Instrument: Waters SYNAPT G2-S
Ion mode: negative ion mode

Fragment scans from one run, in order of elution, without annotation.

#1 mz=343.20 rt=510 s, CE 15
149.0491|0.186; 162.9576|0.172; 164.9272|0.375; 164.9501|0.293; 165.0898|0.176; 171.0513|0.245; 180.9651|1.000; 180.9698|0.244; 198.9280|0.179; 200.8831|0.196; 202.9332|0.172; 208.9611|0.695; 217.1116|0.196; 230.9286|0.207; 232.9263|0.300; 238.8675|0.255; 246.1696|0.265; 253.9857|0.172; 258.0554|0.172; 268.8128|0.179; 271.0508|0.189; 278.8940|0.193

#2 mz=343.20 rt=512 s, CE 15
112.9244|0.234; 118.9646|0.278; 127.0388|0.196; 144.9442|0.234; 148.9474|0.305; 162.9544|0.699; 162.9622|0.252; 164.9285|0.202; 180.9629|0.278; 182.9632|0.202; 190.9757|0.196; 208.9593|1.000; 210.9579|0.222; 229.0739|0.289; 230.9300|0.322; 233.8664|0.376; 248.9124|0.256; 274.1760|0.262; 278.9131|0.372; 297.1378|0.245; 300.8688|0.218; 318.1855|0.349

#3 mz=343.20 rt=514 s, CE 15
119.0357|0.251; 122.9505|0.209; 140.9194|0.269; 148.9474|0.245; 158.9791|0.381; 162.9540|0.679; 164.9304|0.261; 170.9039|0.214; 180.9650|0.444; 205.9510|0.193; 208.9324|0.292; 208.9556|0.423; 208.9636|1.000; 209.9555|0.350; 209.9637|0.308; 210.9572|0.209; 228.8606|0.350; 230.9294|0.365; 274.8257|0.329; 276.9373|0.585; 287.8031|0.261; 328.7818|0.219

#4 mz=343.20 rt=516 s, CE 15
104.9601|0.172; 116.9891|0.152; 120.9524|0.200; 130.9816|0.172; 144.9431|0.176; 160.9782|0.172; 162.9531|0.525; 164.9258|0.268; 171.0507|0.228; 180.9629|0.238; 180.9710|0.353; 208.9589|1.000; 210.9567|0.216; 228.8727|0.172; 230.9023|0.184; 230.9407|0.140; 238.9544|0.152; 263.0030|0.228; 274.8283|0.224; 276.9345|0.473; 278.8549|0.260; 280.8549|0.156

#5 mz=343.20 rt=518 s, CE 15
73.0321|0.167; 104.9575|0.201; 118.9688|0.177; 140.9171|0.211; 162.9538|0.304; 167.1039|0.162; 180.9657|1.000; 181.9671|0.196; 186.9386|0.230; 188.9706|0.181; 193.0483|0.157; 194.8821|0.167; 208.9635|0.921; 209.9546|0.161; 209.9621|0.189; 210.9567|0.225; 212.8900|0.181; 230.9344|0.167; 257.0643|0.181; 276.9348|0.438; 298.8586|0.255; 301.8137|0.162

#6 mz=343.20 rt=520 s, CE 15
106.0386|0.189; 134.9138|0.194; 138.9220|0.216; 146.9416|0.208; 146.9766|0.265; 148.9493|0.710; 161.1343|0.194; 162.9565|0.249; 164.9262|0.268; 180.9658|0.355; 190.9498|0.294; 208.9510|0.586; 208.9605|1.000; 211.0996|0.208; 219.8465|0.227; 220.8676|0.194; 230.9251|0.403; 235.9726|0.194; 248.9566|0.213; 261.0751|0.213; 276.9157|0.227; 276.9347|0.257

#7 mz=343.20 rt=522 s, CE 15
115.9213|0.245; 120.9544|0.626; 138.9190|0.393; 140.9157|0.356; 160.9756|0.276; 162.9541|1.000; 162.9634|0.356; 164.9275|0.948; 171.1030|0.258; 172.1063|0.288; 180.9668|0.837; 208.9552|0.613; 209.9623|0.804; 212.0504|0.294; 241.8755|0.264; 258.9239|0.577; 268.9525|0.270; 276.9471|0.641; 278.9091|0.521; 278.9310|0.454; 292.7904|0.307; 309.2109|0.337

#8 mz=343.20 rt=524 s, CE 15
120.9587|0.215; 144.9449|0.264; 150.9466|0.211; 156.8988|0.162; 162.9550|0.360; 164.9283|0.588; 179.1100|0.260; 180.9648|0.584; 204.9523|0.172; 206.8966|0.169; 208.9598|1.000; 209.9590|0.144; 230.9307|0.151; 230.9426|0.158; 235.0633|0.127; 249.9422|0.172; 259.8457|0.137; 271.1582|0.130; 276.9358|0.306; 276.9521|0.268; 279.1676|0.134; 295.1394|0.137

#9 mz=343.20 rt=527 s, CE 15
120.9365|0.232; 130.9825|0.272; 138.9227|0.225; 138.9277|0.256; 148.9481|0.359; 162.9563|0.898; 164.9293|0.243; 180.9658|0.982; 182.9700|0.226; 190.9383|0.342; 201.1122|0.203; 202.9370|0.649; 208.9504|0.402; 208.9598|1.000; 210.9621|0.232; 225.0556|0.336; 230.9326|0.203; 240.8998|0.243; 257.8907|0.278; 276.9488|0.261; 277.9392|0.284; 278.9128|0.262

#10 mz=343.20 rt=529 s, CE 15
136.9332|0.449; 144.9445|0.427; 148.9503|0.317; 149.9521|0.290; 152.9706|0.312; 162.9533|0.417; 164.9259|0.623; 167.1049|0.449; 180.9654|0.456; 185.0976|0.355; 199.0568|0.304; 208.9589|1.000; 208.9671|0.742; 210.9479|0.406; 217.9025|0.282; 230.9054|0.304; 230.9425|0.369; 232.9338|0.427; 260.9901|0.355; 271.1544|0.333; 276.9376|0.669; 276.9462|0.435

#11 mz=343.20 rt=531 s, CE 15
129.8666|0.279; 136.9418|0.334; 145.9445|0.272; 148.9482|0.743; 162.9569|0.361; 164.9290|0.266; 166.9237|0.245; 180.9657|0.993; 180.9701|0.269; 190.9514|0.341; 208.9584|1.000; 208.9637|0.486; 215.9040|0.293; 230.9303|0.852; 231.1153|0.266; 255.7494|0.279; 259.9220|0.279; 277.9430|0.266; 287.1575|0.252; 297.0140|0.402; 297.8495|0.402; 303.0878|0.266

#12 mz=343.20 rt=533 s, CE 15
93.9607|0.247; 120.9553|0.495; 130.0055|0.302; 136.9321|0.258; 143.0526|0.236; 148.9498|0.313; 162.9545|1.000; 163.9585|0.308; 180.9669|0.423; 187.9220|0.253; 208.9576|0.550; 208.9644|0.262; 209.9571|0.478; 210.9572|0.235; 214.9356|0.237; 230.9327|0.264; 253.0515|0.225; 276.9376|0.214; 278.7956|0.297; 294.9439|0.269; 296.9457|0.643; 329.1419|0.390

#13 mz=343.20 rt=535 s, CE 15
120.9508|0.207; 127.9574|0.187; 140.9160|0.187; 146.9656|0.181; 148.9506|0.306; 162.9520|0.238; 162.9560|0.567; 163.9562|0.187; 164.9269|0.388; 168.9450|0.197; 180.9648|0.580; 185.9091|0.202; 208.9598|1.000; 209.9640|0.207; 210.9601|0.171; 213.1108|0.306; 214.8504|0.171; 231.9436|0.269; 269.0440|0.192; 270.9067|0.171; 276.9381|0.176; 282.8506|0.177

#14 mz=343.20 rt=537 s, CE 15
104.9201|0.271; 138.9289|0.235; 147.8926|0.236; 148.9499|0.229; 162.9517|1.000; 162.9574|0.328; 164.9443|0.414; 170.9584|0.271; 180.9660|0.751; 183.0026|0.287; 186.9377|0.362; 204.9486|0.285; 207.0854|0.320; 208.9626|0.828; 231.1274|0.243; 248.9398|0.223; 258.9204|0.284; 263.9347|0.236; 267.7345|0.327; 268.8239|0.556; 292.9392|0.417; 294.9548|0.341

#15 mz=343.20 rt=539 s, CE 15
103.9189|0.204; 120.9525|0.464; 127.8696|0.223; 145.1025|0.247; 162.9550|0.270; 163.9557|0.305; 170.0051|0.300; 170.8987|0.206; 174.9545|0.253; 180.9595|0.295; 180.9674|0.576; 182.9623|0.394; 190.9505|0.235; 208.9362|0.288; 208.9565|1.000; 210.9577|0.206; 213.9797|0.752; 218.9858|0.217; 233.9112|0.294; 277.9173|0.253; 300.8603|0.217; 307.1381|0.253

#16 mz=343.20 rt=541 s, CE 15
70.9980|0.607; 138.9274|0.833; 142.9509|0.750; 146.9583|0.476; 160.9800|0.548; 180.9656|0.952; 181.9691|0.643; 182.9612|0.536; 183.8787|0.560; 202.0019|0.762; 202.9377|1.000; 208.9591|0.519; 208.9637|0.724; 213.1259|0.690; 222.9631|0.524; 247.8463|0.512; 248.9403|0.964; 256.8124|0.512; 258.8395|0.679; 266.1380|0.440; 266.9545|0.464; 275.9106|0.631

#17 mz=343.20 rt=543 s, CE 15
92.9300|0.161; 118.9642|0.152; 136.9299|0.239; 138.9212|0.173; 144.9444|0.383; 147.0087|0.156; 153.0324|0.161; 162.9497|0.210; 162.9584|0.366; 170.9398|0.144; 174.9562|0.490; 191.8469|0.284; 208.9292|0.206; 208.9606|1.000; 214.9353|0.148; 221.9444|0.156; 260.9271|0.181; 276.9398|0.169; 278.9323|0.198; 287.2993|0.144; 297.1179|0.144; 298.8818|0.144

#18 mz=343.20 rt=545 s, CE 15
105.9356|0.256; 107.0512|0.205; 119.9444|0.216; 141.8680|0.352; 141.9187|0.284; 144.9447|0.330; 146.9700|0.438; 162.9569|0.891; 164.9270|0.508; 170.9612|0.199; 180.9652|1.000; 181.9663|0.301; 185.0175|0.324; 187.0629|0.199; 208.9608|0.705; 220.8462|0.386; 220.9457|0.210; 231.1246|0.210; 236.9551|0.193; 272.8496|0.438; 287.1465|0.386; 296.8054|0.375

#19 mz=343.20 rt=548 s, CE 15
120.9551|0.130; 144.9432|0.134; 148.9476|0.364; 162.9534|0.253; 163.9544|0.247; 164.9258|0.597; 164.9388|0.174; 180.9633|0.448; 180.9701|0.329; 186.9361|0.140; 202.9288|0.134; 208.9588|1.000; 209.9576|0.411; 221.0185|0.134; 230.9282|0.164; 230.9474|0.202; 233.9373|0.150; 236.8673|0.170; 237.8748|0.233; 259.9306|0.178; 276.9412|0.251; 304.1042|0.249

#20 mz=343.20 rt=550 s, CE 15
89.0226|0.307; 92.9274|0.486; 96.9591|0.345; 132.9777|0.345; 136.9312|0.486; 148.9497|0.390; 162.9560|0.358; 174.9551|0.333; 180.9649|0.377; 185.9513|0.403; 186.0172|0.237; 190.9532|0.269; 208.9588|1.000; 213.1120|0.301; 218.9861|0.358; 248.9557|0.230; 266.9474|0.269; 269.0871|0.249; 275.0979|0.339; 276.9475|0.345; 277.9380|0.275; 309.2111|0.237

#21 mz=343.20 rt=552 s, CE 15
138.9225|0.242; 139.9225|0.246; 148.9504|0.229; 160.8869|0.164; 160.9340|0.179; 162.9547|1.000; 180.9662|0.845; 181.9628|0.232; 208.9604|0.911; 209.9612|0.391; 236.8598|0.174; 253.8712|0.333; 258.9269|0.300; 275.0926|0.203; 275.9055|0.222; 278.9166|0.193; 279.1612|0.377; 287.9507|0.169; 291.6953|0.174; 298.8603|0.478; 307.1626|0.174; 309.1976|0.174

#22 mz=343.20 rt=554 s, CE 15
104.9597|0.277; 148.9500|0.181; 149.9519|0.170; 162.9547|0.334; 164.9270|0.262; 172.8863|0.202; 180.9673|1.000; 188.9406|0.195; 201.1124|0.128; 206.0321|0.124; 208.9532|0.395; 208.9611|0.361; 214.8499|0.128; 215.1278|0.171; 215.1328|0.188; 232.9465|0.146; 262.1137|0.177; 275.1113|0.174; 276.9335|0.183; 278.9362|0.137; 295.9481|0.180; 300.8841|0.181

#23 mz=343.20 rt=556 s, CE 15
96.9620|0.216; 104.9593|0.228; 114.9888|0.245; 146.9589|0.231; 162.9562|0.881; 171.1031|0.187; 176.9523|0.216; 180.9657|0.216; 187.9444|0.228; 190.9477|0.218; 197.0254|0.210; 201.1138|0.251; 208.8735|0.228; 208.9589|1.000; 230.9269|0.276; 238.8184|0.228; 248.9582|0.327; 250.9413|0.198; 270.8647|0.245; 274.0820|0.280; 276.9352|0.368; 295.9429|0.187

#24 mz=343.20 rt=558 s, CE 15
102.9886|0.187; 120.9536|0.285; 136.9244|0.178; 136.9384|0.192; 138.9222|0.406; 148.9479|0.196; 160.9321|0.259; 162.9553|0.668; 163.9544|0.232; 208.9611|1.000; 209.9633|0.201; 210.9504|0.299; 212.8925|0.201; 220.9444|0.186; 229.9263|0.294; 234.8443|0.209; 249.9438|0.250; 267.9568|0.165; 276.9355|0.316; 294.9419|0.161; 294.9486|0.173; 301.8516|0.205

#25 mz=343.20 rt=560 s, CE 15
94.1121|0.212; 104.9580|0.301; 138.9244|0.452; 139.0034|0.262; 142.9524|0.296; 148.9473|0.505; 161.0224|0.262; 162.9457|0.245; 162.9534|0.919; 164.7995|0.246; 180.9634|0.905; 182.9632|0.201; 188.9737|0.207; 208.9623|1.000; 210.9564|0.218; 210.9651|0.207; 230.9284|0.251; 232.8671|0.257; 238.9899|0.279; 252.8598|0.207; 258.1269|0.235; 310.2251|0.346

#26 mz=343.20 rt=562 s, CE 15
102.9894|0.396; 114.9875|0.213; 135.9584|0.243; 136.9306|0.367; 148.9481|0.290; 156.9462|0.237; 162.9549|0.615; 163.8862|0.314; 163.9553|0.367; 173.9116|0.302; 180.9652|1.000; 187.9418|0.290; 190.9459|0.213; 194.8944|0.231; 208.9045|0.402; 208.9622|0.896; 210.1271|0.231; 236.8800|0.290; 253.9310|0.213; 260.9160|0.260; 278.9330|0.308; 300.8373|0.219

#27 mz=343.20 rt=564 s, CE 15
116.9262|0.166; 146.9490|0.244; 150.9438|0.134; 162.9063|0.219; 162.9511|0.128; 162.9565|0.133; 164.9579|0.113; 171.1040|0.131; 180.9665|1.000; 181.9615|0.134; 181.9953|0.159; 190.8688|0.131; 206.9807|0.201; 212.0405|0.138; 239.9178|0.113; 252.9151|0.152; 258.8416|0.169; 258.9291|0.226; 265.0907|0.131; 275.0490|0.113; 275.1689|0.117; 311.3106|0.113

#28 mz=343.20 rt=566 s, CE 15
104.9594|0.157; 118.9648|0.227; 120.9367|0.278; 136.9309|0.268; 150.9479|0.252; 151.9460|0.333; 156.8939|0.167; 162.9537|0.157; 163.9543|0.348; 164.9438|0.162; 164.9546|0.177; 180.9649|0.505; 186.9414|0.157; 187.9235|0.333; 208.9597|1.000; 234.9387|0.237; 237.9276|0.187; 254.8704|0.328; 276.9333|0.217; 277.9390|0.169; 284.8794|0.172; 294.9476|0.167

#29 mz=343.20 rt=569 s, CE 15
104.9872|0.169; 132.9255|0.145; 138.9219|0.257; 138.9271|0.171; 140.9148|0.161; 146.9421|0.213; 148.9498|0.358; 152.9720|0.225; 162.9550|0.261; 163.0738|0.141; 164.9263|0.233; 200.9379|0.173; 208.9588|1.000; 209.9618|0.303; 209.9671|0.151; 210.9590|0.257; 211.1697|0.165; 235.1012|0.270; 274.8390|0.157; 278.9366|0.225; 292.9115|0.229; 303.1231|0.157

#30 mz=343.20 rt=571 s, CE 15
102.9476|0.326; 152.9149|0.278; 162.9552|0.610; 163.9557|0.458; 164.9274|0.250; 164.9322|0.347; 167.9441|0.284; 170.9370|0.271; 176.9523|0.291; 180.9663|0.833; 182.2044|0.423; 204.9140|0.271; 204.9502|0.583; 207.8981|0.271; 208.9582|1.000; 217.1439|0.284; 229.9382|0.264; 230.9426|0.382; 278.8216|0.305; 279.0734|0.354; 281.7773|0.375; 303.1293|0.416

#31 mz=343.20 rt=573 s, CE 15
89.0242|0.252; 116.9908|0.388; 120.9552|0.329; 132.9557|0.229; 136.9336|0.323; 144.9457|0.458; 150.9730|0.241; 162.9544|1.000; 180.9643|0.898; 189.0543|0.352; 195.1052|0.352; 199.0053|0.229; 206.8945|0.235; 206.9375|0.288; 208.9610|0.987; 209.9590|0.217; 230.9259|0.268; 231.0936|0.329; 231.9299|0.294; 248.1775|0.288; 255.0933|0.370; 262.9583|0.335

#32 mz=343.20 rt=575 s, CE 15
101.0599|0.436; 138.9093|0.586; 141.0925|0.471; 156.8997|0.506; 162.9563|1.000; 170.9470|0.471; 174.8258|0.471; 180.9638|0.828; 182.9550|0.425; 190.8514|0.494; 206.9481|0.494; 208.8690|0.448; 208.9556|0.438; 208.9624|0.475; 210.9577|0.632; 226.8545|0.529; 230.9308|1.000; 231.0686|0.483; 250.8964|0.529; 277.9400|0.686; 288.0659|0.540; 329.7998|0.448

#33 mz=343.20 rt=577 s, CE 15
84.9375|0.276; 132.9825|0.233; 140.9184|0.223; 144.9460|0.242; 147.0556|0.218; 162.9571|0.441; 163.9515|0.271; 164.9414|0.242; 169.0894|0.267; 180.9657|0.393; 198.1833|0.363; 198.1898|0.597; 201.1142|0.223; 208.1436|0.179; 208.9604|1.000; 209.9612|0.223; 230.9289|0.247; 240.8114|0.281; 258.9237|0.194; 299.1198|0.208; 309.1506|0.184; 309.1619|0.327

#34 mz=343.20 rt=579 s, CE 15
79.9556|0.261; 98.0262|0.286; 114.9919|0.249; 144.9478|0.307; 148.9529|0.416; 158.9747|0.240; 158.9789|0.287; 160.9785|0.261; 162.9593|0.447; 164.9496|0.296; 164.9552|0.270; 170.9476|0.298; 180.9655|0.565; 181.9648|0.281; 198.1841|0.348; 208.9599|0.261; 230.9359|0.251; 274.8346|0.366; 274.9588|0.279; 276.9363|0.509; 276.9486|0.366; 281.2606|1.000

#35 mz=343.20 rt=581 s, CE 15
119.9476|0.356; 132.9816|0.222; 138.9227|0.363; 148.9511|0.504; 162.9530|0.481; 162.9590|0.370; 170.1215|0.450; 178.8984|0.251; 179.1087|0.255; 180.9642|0.249; 198.1843|0.350; 206.9123|0.229; 208.9612|1.000; 211.0204|0.215; 242.0336|0.249; 248.9433|0.289; 258.9260|0.215; 259.9264|0.235; 261.2242|0.215; 278.9056|0.491; 281.2626|0.601; 287.8098|0.208

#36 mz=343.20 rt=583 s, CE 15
138.9282|0.243; 140.9165|0.229; 142.0286|0.177; 146.9714|0.274; 148.9464|0.145; 162.9511|0.217; 162.9560|0.393; 170.8868|0.145; 174.9602|0.184; 180.9658|0.678; 185.8524|0.137; 186.0136|0.220; 192.9940|0.141; 207.1507|0.220; 208.8250|0.141; 208.9596|1.000; 217.8681|0.184; 227.1344|0.169; 278.9093|0.239; 278.9489|0.247; 285.8628|0.177; 299.0648|0.137

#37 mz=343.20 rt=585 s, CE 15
113.0964|0.338; 140.9160|0.346; 148.9473|0.598; 162.9557|0.540; 164.9271|0.406; 180.9648|1.000; 186.0077|0.368; 203.9378|0.451; 207.1388|0.293; 208.9524|0.514; 208.9577|0.583; 209.9591|0.308; 230.8539|0.346; 230.9320|0.459; 231.9343|0.436; 252.0577|0.323; 260.8671|0.308; 266.9468|0.414; 294.9455|0.292; 294.9519|0.498; 313.1440|0.367; 313.1528|0.753

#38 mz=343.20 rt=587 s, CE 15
69.0359|0.122; 96.0219|0.250; 102.9876|0.172; 110.9746|0.160; 134.9585|0.128; 140.9177|0.127; 144.9442|0.228; 148.9497|0.156; 158.8878|0.144; 162.9532|0.268; 162.9615|0.130; 167.1098|0.135; 180.9653|0.469; 182.9660|0.166; 206.8975|0.182; 208.9609|1.000; 214.8686|0.150; 220.9126|0.122; 233.0367|0.119; 284.1049|0.166; 288.2884|0.135; 292.8642|0.169

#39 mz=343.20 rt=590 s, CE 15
79.9554|0.319; 144.9453|0.578; 150.9485|0.345; 158.9488|0.327; 158.9766|0.319; 160.9786|0.379; 162.9497|0.353; 162.9577|0.363; 172.9773|0.517; 180.9644|0.416; 181.9656|0.405; 191.9522|0.354; 207.1391|0.324; 208.9587|0.765; 210.0820|0.310; 226.8278|0.396; 227.1069|0.354; 230.9455|0.362; 231.9452|1.000; 240.0474|0.336; 277.9168|0.354; 278.9099|0.354

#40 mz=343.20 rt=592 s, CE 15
148.9485|0.175; 152.9683|0.171; 162.9547|0.802; 164.9283|0.256; 180.9624|0.324; 184.8938|0.130; 185.0070|0.146; 190.9529|0.296; 195.9667|0.126; 196.9627|0.134; 206.8987|0.132; 207.0002|0.134; 208.9488|0.153; 208.9608|1.000; 209.1181|0.345; 210.0178|0.211; 210.1588|0.199; 223.9658|0.235; 230.9329|0.312; 275.0160|0.191; 276.9304|0.252; 286.9538|0.146

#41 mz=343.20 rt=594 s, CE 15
140.9201|0.339; 144.9455|0.259; 148.9469|0.557; 162.9554|1.000; 171.0675|0.461; 173.0146|0.391; 178.8201|0.339; 180.9615|0.261; 180.9676|0.817; 182.9653|0.322; 198.9853|0.339; 206.8817|0.322; 208.9615|0.307; 220.9487|0.252; 230.9421|0.487; 273.0584|0.261; 273.8813|0.417; 276.9528|0.278; 279.1646|0.557; 297.1075|0.252; 315.0657|0.313; 343.2033|0.296

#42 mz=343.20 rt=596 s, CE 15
94.9196|0.278; 116.9252|0.299; 138.9108|0.443; 140.9132|0.247; 146.9421|0.257; 148.9467|0.224; 162.9551|1.000; 180.9659|0.596; 182.9612|0.316; 182.9663|0.250; 190.9523|0.285; 192.9550|0.271; 208.9603|0.965; 212.8919|0.368; 232.9486|0.368; 236.8571|0.250; 238.8569|0.472; 269.1034|0.326; 276.9364|0.396; 277.1487|0.271; 294.9453|0.465; 303.1213|0.257

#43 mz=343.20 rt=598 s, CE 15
101.9400|0.151; 104.9595|0.251; 120.9551|0.160; 129.0945|0.194; 145.0646|0.307; 147.9012|0.156; 162.9490|0.209; 162.9534|0.260; 164.9290|0.160; 180.9653|0.273; 184.0104|0.199; 208.8525|0.200; 208.9554|0.291; 208.9608|1.000; 209.9576|0.164; 210.9559|0.203; 243.0021|0.169; 251.8649|0.316; 258.9253|0.160; 264.1627|0.151; 278.1886|0.151; 343.2023|0.240

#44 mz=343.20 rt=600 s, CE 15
99.9237|0.387; 116.9269|0.475; 120.9535|0.625; 126.9567|0.537; 139.1142|0.326; 140.9247|0.458; 152.9266|0.334; 162.9583|0.414; 164.9279|0.976; 180.9656|0.669; 188.9700|0.361; 196.9301|0.396; 206.9497|0.381; 208.9598|0.807; 208.9673|1.000; 210.9543|0.520; 230.9097|0.581; 234.9422|0.370; 276.9409|0.467; 280.1231|0.475; 287.8993|0.713; 307.1746|0.467

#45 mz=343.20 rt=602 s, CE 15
83.0512|0.336; 99.9229|0.323; 104.9601|0.304; 105.9584|0.234; 127.9533|0.215; 129.0920|0.241; 138.9219|0.241; 144.9453|0.443; 162.9546|0.456; 166.9094|0.462; 180.9633|1.000; 185.0126|0.260; 190.9501|0.222; 208.9594|0.793; 226.1350|0.260; 248.9400|0.320; 266.9503|0.361; 278.9427|0.247; 279.1262|0.241; 285.8443|0.215; 294.9448|0.215; 327.8096|0.500

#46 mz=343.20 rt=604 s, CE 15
134.9578|0.425; 148.8934|0.373; 156.9241|0.390; 158.9785|0.626; 162.9551|0.862; 164.9273|0.425; 180.9585|0.359; 180.9659|0.434; 186.9385|0.401; 204.0729|0.437; 208.9635|1.000; 209.1887|0.390; 213.0956|0.589; 230.9437|0.544; 232.9472|0.532; 258.9242|0.520; 295.0944|0.674; 298.8641|0.395; 299.1056|0.402; 310.1263|0.425; 310.1524|0.555; 343.2042|0.449

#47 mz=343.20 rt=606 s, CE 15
131.9818|0.419; 144.9468|0.527; 144.9599|1.000; 152.9091|0.472; 156.8474|0.344; 159.9454|0.473; 163.9284|0.344; 186.9448|0.476; 204.9545|0.441; 208.9522|0.992; 211.2089|0.548; 214.0618|0.484; 241.0363|0.387; 243.0667|0.430; 254.1861|0.505; 256.0610|0.828; 260.0578|0.602; 275.8021|0.344; 276.9355|0.430; 276.9529|0.516; 278.9345|0.533; 309.1455|0.355

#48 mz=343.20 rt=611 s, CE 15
111.0812|0.414; 141.0897|0.308; 152.9181|0.291; 162.9569|0.414; 164.9268|0.502; 170.8847|0.511; 180.9686|0.361; 208.9513|0.750; 208.9608|0.615; 220.1483|1.000; 221.1551|0.431; 231.1790|0.335; 236.1204|0.326; 248.1718|0.370; 256.9384|0.361; 275.1674|0.346; 277.9391|0.299; 293.1763|0.458; 294.0524|0.317; 296.9459|0.352; 299.1242|0.431; 343.1965|0.414

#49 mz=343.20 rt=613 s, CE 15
104.9619|0.392; 115.9504|0.205; 152.9245|0.198; 161.0728|0.392; 163.9514|0.320; 180.9637|0.688; 187.1345|0.422; 197.8976|0.211; 202.9084|0.193; 203.1114|0.440; 206.9123|0.278; 208.9588|1.000; 210.9619|0.356; 216.9345|0.235; 217.8881|0.187; 229.8499|0.217; 246.1606|0.241; 258.9210|0.202; 263.1287|0.195; 275.1700|0.278; 294.9450|0.259; 295.9447|0.205

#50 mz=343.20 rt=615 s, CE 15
103.9176|0.435; 111.0805|0.290; 132.9834|0.258; 160.9306|0.460; 162.9538|1.000; 164.9283|0.370; 164.9520|0.331; 180.9635|0.347; 185.0208|0.298; 186.0181|0.282; 186.9435|0.385; 201.0387|0.387; 208.9459|0.299; 208.9604|0.445; 230.8399|0.282; 230.9310|0.314; 241.8587|0.274; 267.1631|0.290; 276.9361|0.516; 282.2158|0.322; 296.1629|0.355; 298.8826|0.274

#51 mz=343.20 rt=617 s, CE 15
99.9258|0.267; 103.9202|0.219; 155.0813|0.176; 156.9214|0.186; 159.9787|0.257; 162.9554|0.586; 165.9660|0.167; 172.9765|0.167; 180.9662|0.162; 183.9110|0.300; 204.9291|0.291; 208.9609|1.000; 209.9586|0.348; 220.9650|0.195; 227.0578|0.514; 248.9427|0.167; 252.8392|0.153; 254.1711|0.152; 254.8650|0.254; 263.1243|0.152; 264.2057|0.157; 277.9276|0.419

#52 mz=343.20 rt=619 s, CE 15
68.9964|0.517; 120.9553|0.451; 148.9482|0.310; 148.9673|0.855; 155.0725|0.348; 172.9763|0.517; 190.8536|0.536; 190.9540|0.320; 199.8494|0.310; 206.8967|0.404; 208.9581|1.000; 209.8721|0.338; 232.9033|0.432; 234.9793|0.656; 235.1235|0.329; 238.9513|0.310; 248.9380|0.536; 259.8592|0.526; 276.9326|0.611; 316.9373|0.301; 322.8196|0.320; 326.7539|0.301

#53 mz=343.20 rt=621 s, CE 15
89.0207|0.305; 136.9682|0.412; 138.0166|0.252; 142.9527|0.450; 144.9424|0.301; 146.9714|0.260; 152.9706|0.298; 162.9546|1.000; 163.9552|0.298; 186.9477|0.260; 205.8538|0.305; 206.8971|0.595; 208.9564|0.733; 210.9621|0.519; 214.9740|0.427; 218.9847|0.267; 230.9299|0.389; 257.8917|0.351; 283.1649|0.389; 289.0916|0.374; 307.1571|0.275; 308.9306|0.260

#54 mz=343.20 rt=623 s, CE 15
115.9205|0.303; 117.8498|0.226; 151.0744|0.602; 151.0809|0.241; 162.9535|0.629; 164.9523|0.249; 178.9554|0.374; 180.9673|0.588; 183.0129|0.267; 184.0150|0.273; 184.8744|0.398; 185.0098|0.463; 207.1789|0.362; 208.9626|1.000; 215.1634|0.991; 230.9296|0.386; 232.9469|0.303; 235.1687|0.439; 248.9404|0.309; 276.9199|0.249; 276.9355|0.629; 278.9043|0.267

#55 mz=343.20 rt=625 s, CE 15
83.0481|0.244; 151.0795|0.173; 152.9273|0.150; 160.9760|0.193; 161.9958|0.173; 162.9500|0.167; 162.9565|0.541; 180.9643|0.157; 183.0184|0.173; 186.0133|0.150; 194.1630|0.201; 206.8967|0.209; 208.9503|0.189; 208.9620|0.500; 210.8616|0.209; 210.9597|0.154; 211.2266|0.173; 215.1640|1.000; 231.0513|0.173; 235.1707|0.213; 276.9487|0.276; 276.9850|0.161

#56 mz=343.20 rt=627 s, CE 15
116.9209|0.233; 120.9579|0.293; 131.9821|0.233; 140.9138|0.239; 150.9538|0.185; 158.9047|0.227; 162.9543|0.353; 164.9247|0.209; 167.0733|0.245; 180.9630|0.233; 182.9660|0.221; 192.9846|0.221; 202.9353|0.281; 208.9588|1.000; 215.1817|0.275; 216.0392|0.304; 258.0668|0.227; 276.9368|0.317; 278.8210|0.257; 284.8846|0.257; 285.8723|0.191; 300.8121|0.203

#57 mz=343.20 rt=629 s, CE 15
102.9285|0.254; 114.9874|0.311; 138.9196|0.232; 154.0641|0.355; 156.9073|0.341; 163.9564|0.464; 164.9294|0.254; 186.0595|0.326; 188.0029|0.384; 195.1405|0.225; 198.9283|0.268; 206.8976|0.225; 206.9386|0.348; 207.8248|0.283; 208.9595|1.000; 232.9300|0.312; 234.9307|0.304; 248.9438|0.384; 269.9382|0.297; 275.2502|0.348; 276.9342|0.319; 300.1952|0.268

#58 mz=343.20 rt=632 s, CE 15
116.9304|0.083; 134.9612|0.083; 136.0585|0.098; 144.9433|0.069; 151.0760|1.000; 164.9074|0.117; 180.9676|0.230; 186.0103|0.067; 188.9400|0.082; 208.9338|0.105; 208.9561|0.243; 212.8824|0.073; 231.9267|0.069; 235.1695|0.117; 252.1166|0.101; 276.9373|0.083; 278.9355|0.163; 279.1591|0.113; 283.3148|0.103; 290.1070|0.073; 317.1807|0.079; 324.7776|0.079

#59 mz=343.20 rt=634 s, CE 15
162.9521|0.465; 180.9537|0.207; 180.9663|1.000; 185.0154|0.230; 200.8818|0.224; 208.9498|0.222; 208.9615|0.196; 210.9618|0.294; 212.8513|0.259; 220.9438|0.253; 234.8734|0.265; 235.1705|0.248; 254.8418|0.178; 255.8462|0.363; 274.8820|0.213; 276.9327|0.327; 278.9405|0.207; 286.1183|0.253; 288.0375|0.265; 292.9781|0.202; 296.1405|0.190; 299.1616|0.254

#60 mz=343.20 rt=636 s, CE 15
118.8989|0.234; 135.0426|0.258; 135.9598|0.186; 138.9274|0.216; 150.9477|0.305; 180.9653|1.000; 190.8293|0.270; 190.8518|0.270; 190.8660|0.186; 208.9603|0.575; 224.9692|0.222; 230.9291|0.275; 230.9398|0.204; 258.9390|0.210; 265.8943|0.198; 273.0965|0.222; 276.9395|0.461; 277.1084|0.263; 279.1570|0.198; 279.1758|0.204; 300.9265|0.335; 309.1489|0.234
